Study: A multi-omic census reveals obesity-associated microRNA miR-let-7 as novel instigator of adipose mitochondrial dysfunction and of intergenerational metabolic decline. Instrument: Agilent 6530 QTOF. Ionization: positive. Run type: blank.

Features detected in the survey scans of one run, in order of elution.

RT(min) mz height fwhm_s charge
5.37 116.072 1.2e3 3 -
5.37 84.961 1.1e3 10 -
5.37 959.970 1.0e3 3 -
5.37 434.149 7.8e2 3 -
5.38 186.220 8.1e2 6 -
5.38 224.187 7.4e2 4 -
5.38 852.434 2.5e3 2 1
5.38 492.244 1.7e3 2 -
5.38 263.075 1.6e3 2 -
5.39 302.043 2.6e3 2 -
5.39 451.711 1.0e3 2 -
5.39 252.156 1.1e3 3 -
5.40 171.149 1.7e3 2 -
5.40 212.166 1.1e3 2 -
5.41 451.213 1.8e3 2 -
5.41 230.173 1.7e3 2 -
5.41 223.987 1.4e3 4 -
5.41 178.123 1.2e3 9 -
5.41 264.155 1.0e3 2 -
5.41 353.159 9.1e2 4 -
5.41 151.111 3.5e3 3 1
5.41 716.123 1.2e3 11 -
5.41 473.221 7.5e2 2 -
5.42 536.271 1.7e3 2 -
5.42 470.747 1.5e3 1 2
5.42 563.206 1.3e3 2 -
5.42 307.100 9.1e2 5 -
5.42 109.076 7.5e2 8 -
5.43 153.127 1.1e3 2 -
5.43 151.034 8.0e2 6 -
5.43 140.068 3.2e3 10 -
5.43 263.078 1.8e3 8 -
5.43 265.087 1.7e3 2 -
5.43 152.020 1.2e3 3 -
5.43 154.967 1.0e3 7 -
5.44 137.131 1.1e3 7 -
5.44 145.986 8.6e2 6 -
5.44 123.055 8.2e2 3 -
5.44 295.154 7.8e2 3 -
5.45 580.296 1.4e3 2 1
